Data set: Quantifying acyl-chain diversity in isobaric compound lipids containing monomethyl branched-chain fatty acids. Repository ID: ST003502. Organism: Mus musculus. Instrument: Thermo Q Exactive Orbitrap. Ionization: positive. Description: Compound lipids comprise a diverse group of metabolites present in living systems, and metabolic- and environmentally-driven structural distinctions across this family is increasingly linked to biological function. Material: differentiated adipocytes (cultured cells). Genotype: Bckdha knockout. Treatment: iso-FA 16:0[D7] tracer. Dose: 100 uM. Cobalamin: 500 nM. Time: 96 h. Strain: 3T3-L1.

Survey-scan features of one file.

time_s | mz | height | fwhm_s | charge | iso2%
1439 | 1614.441 | 3.9e5 | 3 | - | -
1439 | 853.799 | 3.0e6 | 5 | 1 | -
1439 | 881.828 | 1.6e6 | 6 | - | -
1439 | 899.708 | 1.3e6 | 8 | - | -
1439 | 867.815 | 1.2e6 | 5 | 1 | -
1439 | 817.791 | 8.8e5 | 6 | - | -
1439 | 840.781 | 7.1e5 | 7 | - | -
1439 | 839.782 | 7.0e5 | 5 | - | -
1439 | 480.395 | 5.6e5 | 119 | - | -
1439 | 1612.438 | 4.4e5 | 3 | - | -
1439 | 846.695 | 4.3e5 | 4 | - | -
1439 | 804.784 | 3.3e5 | 5 | - | -
1440 | 895.846 | 1.8e6 | 7 | 1 | -
1440 | 909.860 | 1.1e6 | 6 | 1 | -
1440 | 530.516 | 7.6e5 | 4 | - | -
1440 | 746.711 | 4.6e5 | 3 | - | -
1440 | 494.428 | 3.7e5 | 7 | - | -
1441 | 1605.397 | 1.3e6 | 3 | 1 | -
1441 | 554.515 | 7.6e5 | 5 | - | -
1442 | 880.737 | 1.5e6 | 7 | 1 | -
1443 | 819.622 | 1.6e6 | 8 | - | -
1444 | 882.828 | 1.3e6 | 10 | - | -
1444 | 371.100 | 6.2e5 | 15 | - | -
1444 | 1624.367 | 3.7e6 | 9 | 1 | 79
1444 | 793.771 | 1.4e6 | 8 | - | -
1444 | 204.679 | 1.4e6 | 8 | 2 | -
1444 | 311.257 | 1.2e6 | 10 | - | -
1444 | 204.930 | 6.8e5 | 9 | - | -
1444 | 237.221 | 5.8e5 | 10 | - | -
1445 | 801.696 | 2.5e6 | 7 | 1 | 35
1445 | 859.752 | 2.1e6 | 11 | - | -
1446 | 575.502 | 1.9e6 | 9 | 1 | -
1446 | 775.682 | 1.3e6 | 8 | 1 | -
1447 | 823.755 | 3.8e6 | 9 | 1 | -
1447 | 495.440 | 3.4e6 | 7 | - | -
1447 | 787.622 | 9.1e5 | 10 | - | -
1447 | 663.453 | 5.2e5 | 7 | - | -
1448 | 1598.352 | 3.0e6 | 10 | 1 | 70
1448 | 768.776 | 1.5e6 | 6 | 1 | -
1448 | 908.841 | 1.1e6 | 5 | - | -
1448 | 773.655 | 8.1e5 | 9 | - | -
1449 | 493.425 | 2.6e6 | 8 | 1 | -
1449 | 792.609 | 1.6e6 | 10 | - | -
1450 | 792.646 | 3.7e6 | 8 | 1 | -
1450 | 1572.336 | 2.4e6 | 9 | 1 | -
1450 | 1546.320 | 1.3e6 | 8 | 1 | 48
1450 | 496.443 | 1.2e6 | 7 | - | -
1450 | 1575.345 | 4.6e5 | 7 | - | -
1450 | 813.637 | 2.2e6 | 14 | 1 | 29
1450 | 523.472 | 1.4e6 | 5 | 1 | -
1450 | 313.273 | 3.8e5 | 6 | - | -
1451 | 794.790 | 3.6e6 | 9 | 1 | 15
1451 | 914.816 | 3.4e6 | 10 | 1 | -
1451 | 873.693 | 1.7e6 | 8 | 1 | -
1451 | 574.490 | 8.6e5 | 8 | - | -
1451 | 797.739 | 6.5e5 | 7 | - | -
1452 | 900.800 | 2.2e6 | 13 | - | -
1452 | 810.753 | 1.7e6 | 7 | 1 | -
1452 | 573.487 | 1.1e6 | 9 | - | -
1452 | 467.409 | 8.3e5 | 9 | - | -
1452 | 628.374 | 5.4e5 | 6 | - | -
1452 | 1650.379 | 5.4e5 | 4 | 1 | -
1452 | 577.517 | 4.0e5 | 5 | - | -
1453 | 928.830 | 1.7e6 | 13 | - | -
1453 | 886.787 | 1.4e6 | 11 | 1 | -
1453 | 957.860 | 6.0e5 | 6 | 1 | -
1453 | 880.796 | 5.2e5 | 5 | - | -
1453 | 885.752 | 4.3e5 | 4 | - | -
1453 | 788.625 | 3.9e5 | 9 | - | -
1454 | 929.832 | 1.9e6 | 10 | 1 | 31
1454 | 745.630 | 6.5e5 | 8 | 1 | -
1454 | 971.876 | 6.1e5 | 7 | 1 | -
1455 | 812.759 | 8.3e5 | 10 | - | -
1455 | 881.740 | 5.6e5 | 7 | - | -
1455 | 542.515 | 5.5e5 | 8 | 1 | -
1455 | 971.790 | 3.6e5 | 8 | - | -
1456 | 865.667 | 1.2e6 | 10 | 1 | -
1456 | 944.768 | 4.9e5 | 8 | - | -
1456 | 856.816 | 4.7e5 | 13 | - | -
1456 | 852.702 | 3.9e5 | 11 | - | -
1457 | 857.828 | 3.1e6 | 7 | 1 | 26
1457 | 843.813 | 2.3e6 | 8 | 1 | -
1457 | 829.798 | 2.0e6 | 7 | 1 | -
1457 | 871.844 | 1.8e6 | 7 | 1 | 24
1457 | 786.744 | 1.7e6 | 7 | - | -
1457 | 516.500 | 9.4e5 | 7 | 1 | -
1457 | 897.860 | 7.5e5 | 9 | 1 | -
1457 | 808.682 | 6.9e5 | 5 | 1 | -
1457 | 870.831 | 6.4e5 | 14 | - | -
1457 | 866.775 | 4.4e5 | 4 | - | -
1457 | 545.457 | 4.0e5 | 10 | 1 | -
1457 | 970.786 | 3.9e5 | 9 | - | -
1458 | 789.838 | 2.8e6 | 6 | 1 | 13
1458 | 841.796 | 1.8e6 | 11 | 1 | -
1458 | 884.844 | 1.3e6 | 9 | 1 | 15
1458 | 831.810 | 7.9e5 | 6 | 1 | -
1458 | 881.829 | 5.5e5 | 5 | - | -
1458 | 803.779 | 4.7e5 | 7 | 1 | -
1458 | 788.831 | 4.0e5 | 7 | - | -
1458 | 764.676 | 3.7e5 | 9 | - | -
1458 | 435.321 | 3.6e5 | 16 | 1 | -
1458 | 750.557 | 3.5e5 | 17 | - | -
1459 | 856.738 | 3.7e6 | 9 | 1 | -
1459 | 413.266 | 1.8e6 | 11 | 1 | -
1459 | 927.813 | 1.3e6 | 9 | - | -
1459 | 855.814 | 9.1e5 | 11 | - | -
1459 | 893.693 | 8.0e5 | 7 | 1 | 93
1459 | 909.860 | 4.1e5 | 6 | - | -
1459 | 861.693 | 3.5e5 | 7 | 1 | -
1459 | 760.728 | 3.3e5 | 5 | - | -
1459 | 534.452 | 3.3e5 | 20 | - | -
1460 | 925.724 | 2.1e6 | 6 | 1 | 24
1460 | 948.798 | 7.2e5 | 8 | 1 | -
1460 | 921.861 | 4.0e5 | 4 | 1 | -
1460 | 976.835 | 3.3e5 | 4 | 1 | -
1461 | 450.357 | 2.0e6 | 22 | 1 | -
1461 | 854.799 | 9.5e5 | 8 | - | -
1461 | 907.842 | 4.1e5 | 12 | - | -
1461 | 990.850 | 3.7e5 | 7 | 1 | -
1462 | 465.376 | 1.7e6 | 26 | 1 | -
1462 | 815.855 | 8.4e5 | 7 | 1 | 29
1462 | 880.715 | 2.0e6 | 6 | 1 | 10
1462 | 863.690 | 1.7e6 | 6 | 1 | -
1462 | 950.818 | 1.4e6 | 6 | 1 | 32
1462 | 964.831 | 1.4e6 | 6 | 1 | -
1462 | 867.675 | 1.2e6 | 7 | 1 | 84
1462 | 936.800 | 9.2e5 | 6 | 1 | -
1462 | 915.682 | 9.0e5 | 7 | 1 | 31
1462 | 896.845 | 3.4e5 | 6 | - | -
1463 | 916.832 | 1.8e6 | 9 | 1 | 20
1463 | 561.487 | 1.3e6 | 8 | 1 | -
1463 | 978.845 | 1.1e6 | 7 | 1 | 35
1463 | 910.860 | 6.7e5 | 7 | 1 | -
1463 | 853.666 | 6.3e5 | 9 | 1 | -
1464 | 873.692 | 1.4e6 | 7 | 1 | -
1464 | 828.655 | 7.9e5 | 10 | 1 | -
1465 | 535.472 | 3.2e6 | 8 | 1 | 7
1465 | 790.692 | 9.0e5 | 4 | 1 | -
1465 | 1600.367 | 4.7e5 | 7 | 1 | -
1466 | 850.854 | 1.9e6 | 9 | 1 | -
1467 | 507.440 | 2.1e6 | 8 | 1 | -
1467 | 537.559 | 1.2e6 | 8 | 1 | -
1467 | 947.877 | 7.7e5 | 7 | 1 | -
1467 | 822.824 | 7.3e5 | 8 | - | -
1467 | 461.362 | 3.3e5 | 11 | - | -
1468 | 878.888 | 3.6e6 | 9 | 1 | 18
1468 | 864.800 | 3.5e6 | 8 | 1 | -
1468 | 875.709 | 3.4e6 | 8 | 1 | 22
1468 | 908.769 | 3.2e6 | 7 | 1 | 21
1468 | 892.904 | 2.3e6 | 9 | 1 | 22
1468 | 509.456 | 1.7e6 | 8 | 1 | -
1468 | 801.639 | 9.2e5 | 7 | 1 | -
1468 | 829.741 | 7.4e5 | 7 | 1 | -
1468 | 533.456 | 6.0e5 | 8 | - | -
1468 | 1574.350 | 5.9e5 | 6 | 1 | -
1468 | 1576.441 | 5.7e5 | 5 | 1 | 58
1468 | 933.861 | 5.3e5 | 8 | - | -
1468 | 919.844 | 4.2e5 | 7 | - | -
1468 | 814.690 | 3.8e5 | 9 | - | -
1468 | 987.907 | 3.7e5 | 6 | - | -
1468 | 822.755 | 2.8e6 | 9 | 1 | -
1468 | 864.871 | 2.6e6 | 9 | 1 | -
1468 | 873.766 | 2.5e6 | 9 | - | -
1468 | 946.783 | 9.8e5 | 9 | 1 | -
1468 | 931.842 | 8.7e5 | 7 | 1 | -
1468 | 1603.459 | 6.6e5 | 7 | - | -
1468 | 824.840 | 4.5e5 | 7 | - | -
1468 | 973.892 | 3.9e5 | 7 | - | -
1469 | 862.856 | 1.7e6 | 6 | 1 | -
1469 | 781.785 | 1.5e6 | 8 | - | -
1469 | 852.872 | 1.3e6 | 7 | 1 | -
1469 | 940.833 | 7.8e5 | 9 | 1 | -
1469 | 926.816 | 7.7e5 | 9 | - | -
1469 | 918.919 | 7.3e5 | 6 | 1 | -
1469 | 565.591 | 7.0e5 | 5 | 1 | -
1469 | 502.484 | 6.1e5 | 7 | - | -
1469 | 523.472 | 5.9e5 | 4 | 1 | -
1469 | 954.844 | 5.3e5 | 9 | 1 | -
1469 | 848.837 | 4.4e5 | 4 | 1 | -
1469 | 961.892 | 4.3e5 | 5 | 1 | -
1469 | 913.807 | 4.2e5 | 6 | - | -
1469 | 634.452 | 4.0e5 | 19 | - | -
1469 | 823.830 | 3.9e5 | 8 | - | -
1469 | 1602.455 | 3.8e5 | 8 | - | -
1469 | 891.686 | 3.5e5 | 5 | - | -
1469 | 391.310 | 3.3e5 | 15 | - | -
1470 | 890.885 | 1.3e6 | 6 | 1 | -
1470 | 904.903 | 1.2e6 | 6 | 1 | -
1470 | 759.646 | 7.0e5 | 6 | - | -
1470 | 876.871 | 6.6e5 | 5 | 1 | -
1470 | 554.515 | 4.2e5 | 3 | - | -
1471 | 833.819 | 2.1e6 | 6 | - | -
1471 | 886.648 | 1.5e6 | 6 | 1 | 101
1471 | 863.708 | 6.6e5 | 5 | 1 | -
1473 | 930.835 | 8.3e5 | 10 | - | -
1473 | 863.635 | 6.9e5 | 6 | - | -
1473 | 371.101 | 3.8e5 | 29 | - | -
1474 | 868.810 | 2.7e6 | 8 | - | -
1474 | 1637.528 | 1.3e6 | 4 | - | -
1474 | 860.631 | 1.1e6 | 7 | - | -
